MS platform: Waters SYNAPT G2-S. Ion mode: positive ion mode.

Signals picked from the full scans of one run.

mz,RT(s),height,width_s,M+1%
467.3496,13,2.6e3,10,-
184.9698,13,2.0e3,8,-
165.0073,13,1.6e3,8,-
500.8387,14,2.1e3,8,-
393.3009,15,4.8e3,7,-
578.7899,15,2.4e3,10,-
353.2085,15,2.4e3,9,-
392.1567,15,2.0e3,10,-
652.7943,15,1.9e3,5,-
311.2561,15,1.9e3,10,-
343.2956,15,1.5e3,5,-
224.9154,16,3.2e3,25,-
538.8106,16,2.4e3,41,-
331.2167,16,2.2e3,10,-
495.3094,16,1.8e3,8,-
351.1299,16,1.7e3,4,-
162.9372,16,1.6e3,8,-
303.2286,16,1.5e3,9,-
150.9686,17,1.8e3,6,-
232.8904,18,2.2e3,9,-
221.1534,18,2.1e3,9,-
502.8414,18,1.9e3,9,-
289.5283,22,5.7e3,7,-
289.2699,22,3.9e3,9,-
258.9318,22,2.8e3,17,-
284.8962,22,2.0e3,14,-
225.1235,23,1.9e5,10,12
305.0894,23,1.6e5,13,14
319.1263,23,1.0e5,10,16
595.1809,23,1.8e4,9,33
585.2521,23,1.7e4,8,34
161.0711,23,1.6e4,10,-
311.0978,23,1.3e4,13,15
157.0764,23,1.0e4,9,-
165.0661,23,9.3e3,10,-
124.0398,23,9.1e3,9,-
335.1013,23,8.2e3,13,-
269.0345,23,7.9e3,13,-
106.0291,23,7.5e3,8,-
419.0733,23,5.2e3,9,-
138.0552,23,4.8e3,9,-
145.0862,23,3.9e3,9,-
177.1023,23,3.6e3,9,-
259.1053,23,2.9e3,6,-
387.0134,23,2.3e3,9,-
353.0357,23,2.3e3,10,-
289.1160,24,5.3e6,10,13
207.1129,24,2.5e6,10,11
267.1340,24,1.7e6,10,13
235.1079,24,1.1e6,10,12
555.2417,24,3.8e5,8,28
193.0974,24,1.8e5,10,11
175.0868,24,1.2e5,10,12
229.0949,24,8.2e4,10,13
351.0862,24,4.6e4,8,16
317.1106,24,2.8e4,10,17
249.1233,24,2.6e4,10,18
179.0818,24,2.4e4,9,12
329.0557,24,1.9e4,13,18
105.0451,24,1.5e4,10,-
102.0917,24,1.5e4,10,-
147.0556,24,1.5e4,9,-
295.1284,24,1.2e4,10,18
265.1183,24,9.4e3,10,-
110.0604,24,8.2e3,9,-
321.0531,24,6.4e3,8,-
289.6343,24,6.1e3,5,-
71.0496,24,5.9e3,10,-
389.0405,24,5.6e3,13,-
289.4626,24,4.5e3,9,-
123.0557,24,4.0e3,9,-
119.0606,24,3.6e3,9,-
239.1388,24,3.6e3,7,-
143.0716,24,3.5e3,17,-
273.1420,24,3.4e3,9,-
273.0546,24,3.3e3,8,-
303.1313,24,3.1e3,8,-
245.0907,24,2.8e3,4,-
437.1925,24,2.7e3,9,-
85.0651,24,2.5e3,5,-
281.1494,24,2.5e3,5,-
355.0705,24,2.5e3,55,-
461.1284,24,2.5e3,8,-
261.1205,25,5.3e3,10,-
289.5148,25,5.3e3,5,-
333.0848,25,4.5e3,13,-
289.7094,25,3.9e3,8,-
271.0329,25,3.7e3,9,-
289.6695,25,3.5e3,8,-
96.0448,25,3.4e3,8,-
207.5113,25,3.1e3,5,-
207.4572,25,3.0e3,8,-
289.4850,25,2.8e3,6,-
389.0128,25,2.1e3,6,-
503.1374,26,3.2e3,9,-
365.1438,26,3.0e3,7,-
289.2528,27,4.0e3,9,-
289.6480,27,3.5e3,5,-
707.4225,27,2.2e3,13,-
652.4103,28,2.2e3,36,-
130.9333,28,2.1e3,30,-
132.9289,28,2.0e3,86,-
128.9859,31,2.3e3,21,-
172.9529,31,2.2e3,22,-
520.3326,31,1.7e3,8,-
319.1938,32,2.0e3,13,-
299.1882,32,1.8e3,13,-
332.8531,32,1.7e3,10,-
232.8895,33,2.2e3,29,-
366.8847,33,2.2e3,16,-
314.8761,33,2.1e3,14,-
401.1659,33,1.8e3,7,-
184.9788,34,2.2e3,38,-
355.2138,34,2.0e3,53,-
393.2992,35,4.7e3,20,-
422.8332,35,2.6e3,52,-
408.8521,35,2.6e3,37,-
382.8642,35,2.5e3,21,-
496.8381,35,2.2e3,9,-
244.9724,35,2.0e3,28,-
180.9481,35,1.8e3,8,-
309.1309,35,1.5e3,5,-
600.7833,36,2.1e3,29,-
193.0019,36,2.0e3,43,-
515.4079,36,1.9e3,25,-
425.1518,37,2.1e3,39,-
219.0495,37,2.1e3,15,-
669.6210,37,2.0e3,16,-
255.1930,37,1.6e3,9,-
432.8513,38,2.6e3,23,-
149.1328,38,1.6e3,8,-
564.8137,40,2.7e3,20,-
328.8963,40,2.6e3,21,-
404.8545,40,2.4e3,17,-
484.8278,40,2.2e3,25,-
538.3969,40,2.0e3,49,-
127.1485,40,1.9e3,52,-
261.1097,40,1.8e3,20,-
240.2326,40,1.7e3,13,-
551.3489,41,2.1e3,42,-
331.2147,41,2.0e3,21,-
398.8968,42,2.5e3,24,-
314.8793,42,2.0e3,9,-
438.8298,42,2.0e3,7,-
366.2802,42,1.8e3,13,-
411.2317,43,2.1e3,21,-
131.0859,43,2.1e3,20,-
237.8852,43,1.9e3,22,-
232.9540,43,1.8e3,19,-
187.1263,43,1.7e3,15,-
250.9112,44,2.8e3,63,-
416.8407,44,2.5e3,17,-
404.8745,44,2.1e3,64,-
256.2634,44,2.0e3,43,-
368.4248,44,2.0e3,14,-
95.0087,44,1.9e3,44,-
355.1831,44,1.7e3,14,-
198.0494,46,2.1e3,85,-
241.1413,46,2.0e3,21,-
64.9778,46,1.9e3,48,-
186.9692,46,1.7e3,19,-
393.3056,47,4.0e3,6,-
348.8653,47,2.3e3,9,-
638.3935,47,1.9e3,7,-
313.2736,47,1.7e3,11,-
447.3610,48,2.9e3,23,-
308.9081,48,2.7e3,14,-
396.8842,48,2.5e3,26,-
290.9242,48,2.4e3,50,-
356.8606,48,2.2e3,8,-
313.1637,48,2.1e3,19,-
577.4795,48,2.1e3,24,-
141.0027,48,2.0e3,15,-
316.8702,48,1.9e3,25,-
253.1791,48,1.7e3,12,-
496.8356,50,2.5e3,8,-
481.2610,50,2.4e3,42,-
497.3946,50,1.9e3,18,-
215.1253,50,1.9e3,7,-
494.3152,50,1.8e3,21,-
265.1778,50,1.7e3,8,-
365.1374,51,4.1e3,65,-
500.8379,51,2.6e3,14,-
505.3086,51,2.4e3,82,-
532.7907,51,2.4e3,17,-
311.1667,51,2.3e3,22,-
470.3322,51,2.0e3,10,-
278.9150,51,1.8e3,17,-
490.8460,51,1.7e3,11,-
424.2224,51,1.6e3,11,-
240.9281,51,1.6e3,11,-
286.8959,52,2.7e3,29,-
502.8422,52,2.2e3,24,-
331.2175,52,2.1e3,6,-
385.3070,52,2.1e3,21,-
129.0306,52,1.8e3,28,-
165.0075,52,1.8e3,15,-
171.0998,52,1.7e3,10,-
605.4533,53,2.2e3,25,-
333.2396,53,2.1e3,29,-
